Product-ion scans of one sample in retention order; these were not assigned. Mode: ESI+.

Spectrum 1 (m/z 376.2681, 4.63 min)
S [> 33 %]: 214.142 / 228.156 | M [8–33 %]: 100.112 / 186.153 / 229.157 / 287.171 / 376.264 | W [≤ 8 %]: 89.056 / 101.114 / 111.079 / 113.134 / 205.050 / 347.957 / 374.206

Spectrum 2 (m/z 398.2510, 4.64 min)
S [> 33 %]: 398.249 | M [8–33 %]: 228.159 / 229.163 / 396.209 | W [≤ 8 %]: 181.159 / 204.971 / 231.047 / 234.154 / 240.158 / 261.048 / 313.211 / 340.230 / 363.264 / 396.282

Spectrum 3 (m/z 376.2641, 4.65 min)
S [> 33 %]: 214.145 / 228.160 | M [8–33 %]: 121.104 / 167.105 / 186.151 / 216.152 / 229.155 / 243.173 / 297.182 / 307.125 / 376.267 | W [≤ 8 %]: 100.113 / 255.204 / 315.202

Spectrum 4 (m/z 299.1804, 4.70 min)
S [> 33 %]: 299.177 | M [8–33 %]: 129.058 / 147.062 / 193.155 / 213.077 / 257.246

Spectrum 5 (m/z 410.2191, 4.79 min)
S [> 33 %]: 242.176 / 243.177 | M [8–33 %]: 139.073 / 185.117 / 187.066 / 192.999 / 219.063 / 232.134 / 340.218 / 349.012 / 371.981 / 405.932 / 407.937 / 408.233

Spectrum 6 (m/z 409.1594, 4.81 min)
S [> 33 %]: 409.162 | M [8–33 %]: 242.175 | W [≤ 8 %]: 207.135 / 228.159 / 229.163 / 233.151 / 243.176 / 247.165 / 263.176 / 289.095 / 341.137 / 345.128 / 359.223 / 373.232

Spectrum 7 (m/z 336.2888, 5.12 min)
S [> 33 %]: 336.290 | W [≤ 8 %]: 203.115 / 219.100 / 227.057 / 235.929 / 275.162 / 289.864 / 290.164 / 301.207 / 319.137 / 320.161 / 321.241 / 331.218 / 334.130

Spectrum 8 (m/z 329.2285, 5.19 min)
S [> 33 %]: 329.231 | M [8–33 %]: 294.282 / 295.266 | W [≤ 8 %]: 179.184 / 198.137 / 201.154 / 237.159 / 264.262 / 275.279 / 294.153 / 303.175 / 311.168 / 312.287 / 327.275

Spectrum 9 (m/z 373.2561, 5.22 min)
S [> 33 %]: 373.255 | M [8–33 %]: 253.215 / 254.252 / 297.159 | W [≤ 8 %]: 171.119 / 207.133 / 245.230 / 287.141 / 295.230 / 297.297 / 371.214 / 371.250 / 371.293

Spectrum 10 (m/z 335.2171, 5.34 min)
S [> 33 %]: 335.214 | M [8–33 %]: 197.116 / 261.216 / 317.223 | W [≤ 8 %]: 212.877 / 301.180

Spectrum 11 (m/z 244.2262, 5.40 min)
S [> 33 %]: 244.224 | M [8–33 %]: 95.089 / 226.217 / 227.198 | W [≤ 8 %]: 109.098 / 169.097 / 188.127 / 207.131 / 227.122 / 227.225

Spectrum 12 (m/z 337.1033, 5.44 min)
S [> 33 %]: 337.100 | M [8–33 %]: 292.156 / 303.192 / 335.226 | W [≤ 8 %]: 108.051 / 143.045 / 178.090 / 201.161 / 274.257 / 277.166 / 293.170 / 319.215

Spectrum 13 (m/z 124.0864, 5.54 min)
S [> 33 %]: 124.038 / 124.088

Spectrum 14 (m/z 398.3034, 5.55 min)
S [> 33 %]: 398.303 | M [8–33 %]: 169.829 / 306.240 / 307.249 | W [≤ 8 %]: 145.101 / 159.076 / 173.133 / 237.104 / 298.072 / 314.912 / 356.947 / 375.218 / 381.249 / 395.160

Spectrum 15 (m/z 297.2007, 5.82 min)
S [> 33 %]: 297.203 | M [8–33 %]: 95.087 / 99.080 / 123.112 / 125.098 / 295.106 / 295.211 | W [≤ 8 %]: 167.038 / 179.149 / 223.091 / 255.139 / 255.231 / 281.145 / 295.266

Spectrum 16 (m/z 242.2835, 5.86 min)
S [> 33 %]: 242.281 | M [8–33 %]: 113.094 / 113.136 / 223.078 | W [≤ 8 %]: 195.979 / 201.113 / 207.166

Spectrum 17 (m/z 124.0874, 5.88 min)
S [> 33 %]: 124.086 | M [8–33 %]: 124.036 | W [≤ 8 %]: 123.091

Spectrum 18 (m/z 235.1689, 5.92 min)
S [> 33 %]: 86.097 / 235.167 | M [8–33 %]: 158.093 / 179.104 / 205.022 / 219.139

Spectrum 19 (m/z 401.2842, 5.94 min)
S [> 33 %]: 401.288 | M [8–33 %]: 399.174 | W [≤ 8 %]: 99.041 / 121.099 / 123.085 / 132.104 / 151.096 / 283.257 / 296.287 / 297.303 / 345.147 / 399.211 / 399.268 / 399.362

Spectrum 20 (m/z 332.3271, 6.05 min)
S [> 33 %]: 332.331 | M [8–33 %]: 119.086 | W [≤ 8 %]: 120.089 / 203.174 / 208.860 / 209.115 / 212.239 / 214.249 / 246.154 / 291.002

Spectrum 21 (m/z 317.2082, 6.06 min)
S [> 33 %]: 317.205 | M [8–33 %]: 151.108 / 196.971 | W [≤ 8 %]: 91.051 / 171.130 / 209.187 / 289.196 / 299.254 / 315.192

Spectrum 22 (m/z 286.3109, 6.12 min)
S [> 33 %]: 184.200 / 268.298 / 284.340 | M [8–33 %]: 76.039 / 103.042 / 185.166 / 193.158 / 211.209 / 212.213 / 269.302

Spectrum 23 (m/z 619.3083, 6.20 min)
S [> 33 %]: 619.307 | M [8–33 %]: 290.929 | W [≤ 8 %]: 195.071 / 243.938 / 245.935 / 246.927 / 331.945 / 393.958 / 435.979 / 477.993 / 499.352 / 500.356 / 539.415 / 539.995

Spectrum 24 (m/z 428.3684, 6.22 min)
S [> 33 %]: 309.277 / 428.373 | M [8–33 %]: 310.282

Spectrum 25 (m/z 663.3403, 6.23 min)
S [> 33 %]: 663.333 | M [8–33 %]: 543.384 / 661.458 | W [≤ 8 %]: 93.072 / 127.077 / 133.088 / 161.117 / 175.130 / 239.085 / 335.123 / 366.227 / 464.691 / 614.932 / 661.338

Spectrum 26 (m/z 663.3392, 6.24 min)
S [> 33 %]: 663.333 | M [8–33 %]: 543.387 / 661.455 | W [≤ 8 %]: 224.991 / 225.099 / 270.197 / 364.153 / 367.175 / 408.960 / 545.403 / 581.981 / 584.438 / 585.447 / 626.356

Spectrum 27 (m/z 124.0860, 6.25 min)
S [> 33 %]: 124.087 | M [8–33 %]: 108.959

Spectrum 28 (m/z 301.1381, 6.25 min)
S [> 33 %]: 301.140 | M [8–33 %]: 255.192 / 263.246 / 265.247 | W [≤ 8 %]: 223.076 / 229.222

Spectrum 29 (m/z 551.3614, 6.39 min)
S [> 33 %]: 117.086 / 123.042 / 133.085 / 207.212 / 233.127 / 239.023 / 243.118 / 265.160 / 317.836 / 394.211 / 467.290 / 483.250 / 548.386 / 549.384

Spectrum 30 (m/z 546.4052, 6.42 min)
S [> 33 %]: 247.203 / 529.370 / 546.401 | M [8–33 %]: 121.064 / 123.077 / 165.091 / 209.114 / 212.100 / 241.120 / 291.234 / 335.258 / 381.157 / 403.240 / 530.382

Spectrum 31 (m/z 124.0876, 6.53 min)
S [> 33 %]: 124.087 | M [8–33 %]: 123.090 / 124.035

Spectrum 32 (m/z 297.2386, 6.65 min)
S [> 33 %]: 297.237 | M [8–33 %]: 233.229 / 252.095 / 280.231 | W [≤ 8 %]: 95.084 / 163.156 / 275.789 / 279.231 / 281.231 / 294.701 / 295.263

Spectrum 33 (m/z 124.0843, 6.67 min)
S [> 33 %]: 124.037 / 124.087 | M [8–33 %]: 123.093 | W [≤ 8 %]: 124.109

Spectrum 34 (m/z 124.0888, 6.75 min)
S [> 33 %]: 124.086 | W [≤ 8 %]: 107.059

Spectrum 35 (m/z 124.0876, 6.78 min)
S [> 33 %]: 124.087 | W [≤ 8 %]: 115.962

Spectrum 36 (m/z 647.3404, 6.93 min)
S [> 33 %]: 647.346 | M [8–33 %]: 527.395 | W [≤ 8 %]: 142.094 / 195.078 / 213.046 / 237.075 / 239.093 / 440.329 / 477.930 / 528.396 / 567.446 / 568.457 / 611.432 / 645.388

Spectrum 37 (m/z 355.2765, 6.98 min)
S [> 33 %]: 355.280 | M [8–33 %]: 313.287 / 331.306 | W [≤ 8 %]: 97.046 / 99.067 / 121.066 / 131.091 / 203.188 / 237.146 / 273.262 / 296.153 / 315.275 / 332.298 / 336.309

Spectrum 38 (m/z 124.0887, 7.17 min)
S [> 33 %]: 124.086 | M [8–33 %]: 124.040

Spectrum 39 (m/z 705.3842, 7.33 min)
S [> 33 %]: 705.381 | W [≤ 8 %]: 147.099 / 217.110 / 241.170 / 247.166 / 255.227 / 311.291 / 339.117 / 344.316 / 345.156 / 361.330 / 585.428 / 604.459 / 625.520

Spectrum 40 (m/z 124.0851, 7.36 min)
S [> 33 %]: 124.086 | M [8–33 %]: 124.042 | W [≤ 8 %]: 123.075 / 123.927

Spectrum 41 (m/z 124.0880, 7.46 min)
S [> 33 %]: 124.086 | M [8–33 %]: 123.091 / 124.037

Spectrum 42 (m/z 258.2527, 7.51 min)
S [> 33 %]: 258.250 | M [8–33 %]: 83.084 / 91.054 / 109.104 / 115.078 / 167.139 / 173.153 / 181.161 / 183.137 / 187.168 / 205.177 / 213.114 / 229.223 | W [≤ 8 %]: 123.121

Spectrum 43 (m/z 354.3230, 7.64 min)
S [> 33 %]: 331.303 / 332.305 | M [8–33 %]: 313.290 | W [≤ 8 %]: 95.018 / 111.119 / 117.071 / 131.092 / 161.099 / 165.102 / 189.162 / 314.300 / 349.313 / 350.325 / 352.292

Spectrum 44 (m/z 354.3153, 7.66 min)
S [> 33 %]: 331.302 / 354.318 | M [8–33 %]: 95.015 / 131.091 / 313.288 / 332.303 / 333.297 | W [≤ 8 %]: 93.037 / 99.005 / 99.063 / 115.059 / 223.098 / 230.132 / 295.283

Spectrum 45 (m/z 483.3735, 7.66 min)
S [> 33 %]: 481.363 / 483.368 | M [8–33 %]: 480.340 | W [≤ 8 %]: 95.086 / 98.105 / 107.083 / 125.094 / 195.119 / 221.254 / 237.118 / 275.159 / 295.245 / 393.324 / 449.975

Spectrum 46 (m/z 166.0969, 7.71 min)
S [> 33 %]: 166.097 | M [8–33 %]: 124.084 / 125.069 / 150.071

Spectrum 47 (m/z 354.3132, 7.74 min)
S [> 33 %]: 331.301 | M [8–33 %]: 95.016 / 313.301 / 332.303 | W [≤ 8 %]: 76.027 / 83.091 / 97.052 / 131.088 / 145.102 / 181.124 / 249.102 / 315.288 / 349.310 / 350.320

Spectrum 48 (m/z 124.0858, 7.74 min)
S [> 33 %]: 124.086 | M [8–33 %]: 124.037 | W [≤ 8 %]: 123.088 / 123.958

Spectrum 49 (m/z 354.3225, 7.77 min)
S [> 33 %]: 331.301 | M [8–33 %]: 117.076 / 313.293 / 332.305 / 350.306 | W [≤ 8 %]: 93.037 / 95.089 / 97.044 / 99.063 / 139.875 / 245.224 / 247.242 / 256.130 / 261.224

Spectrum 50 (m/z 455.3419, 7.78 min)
S [> 33 %]: 109.097 / 137.054 / 137.138 / 159.116 / 179.179 / 191.189 / 229.195 / 267.113 / 309.303 / 395.324 / 453.221 / 453.354 | M [8–33 %]: 195.121 / 307.156

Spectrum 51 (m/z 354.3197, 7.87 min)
S [> 33 %]: 331.301 / 332.305 / 354.318 | M [8–33 %]: 131.089 / 313.291 | W [≤ 8 %]: 95.018 / 117.075 / 132.090 / 182.207 / 213.191 / 297.298 / 314.286 / 349.313 / 350.327

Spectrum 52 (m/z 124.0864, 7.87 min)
S [> 33 %]: 124.087 | W [≤ 8 %]: 84.057

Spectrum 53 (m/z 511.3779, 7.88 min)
S [> 33 %]: 135.114 / 177.161 / 189.165 / 191.182 / 201.159 / 203.177 / 249.184 / 451.354 / 511.383 | M [8–33 %]: 173.131 / 175.150 / 247.167 / 391.335 / 509.366

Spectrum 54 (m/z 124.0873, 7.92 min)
S [> 33 %]: 124.087 | M [8–33 %]: 123.091 / 124.036 | W [≤ 8 %]: 124.151

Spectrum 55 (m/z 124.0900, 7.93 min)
S [> 33 %]: 124.086 | M [8–33 %]: 124.036 | W [≤ 8 %]: 123.087

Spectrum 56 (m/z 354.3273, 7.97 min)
S [> 33 %]: 331.299 / 332.301 | M [8–33 %]: 313.289 | W [≤ 8 %]: 98.048 / 101.041 / 117.074 / 121.063 / 131.091 / 145.110 / 245.149 / 272.153 / 284.297 / 333.300 / 349.336

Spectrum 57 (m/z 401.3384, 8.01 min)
S [> 33 %]: 111.120 / 148.118 / 151.068 / 175.112 / 177.130 / 189.122 / 209.186 / 213.163 / 245.238 / 270.036 / 271.210 / 285.258 / 383.339 / 399.322

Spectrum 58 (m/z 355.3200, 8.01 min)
S [> 33 %]: 331.302 / 332.306 | M [8–33 %]: 117.076 / 129.081 / 131.090 / 313.292 / 314.295 / 349.305 / 355.322 | W [≤ 8 %]: 127.091 / 136.080 / 148.085 / 202.166 / 239.141

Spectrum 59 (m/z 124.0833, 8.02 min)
S [> 33 %]: 124.087 | W [≤ 8 %]: 84.042

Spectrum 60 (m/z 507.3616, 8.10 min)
S [> 33 %]: 507.364 | M [8–33 %]: 175.102 / 423.283 / 505.344 | W [≤ 8 %]: 101.095 / 117.087 / 124.080 / 129.049 / 183.115 / 225.111 / 249.110 / 283.193 / 297.278 / 333.246

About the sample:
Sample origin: Homo sapiens
Acquired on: maXis
Preparation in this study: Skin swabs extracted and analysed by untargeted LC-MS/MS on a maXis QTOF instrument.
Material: skin swab
Clinical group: psoriasis
Project: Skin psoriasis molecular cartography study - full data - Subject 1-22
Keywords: Skin, Psoriasis
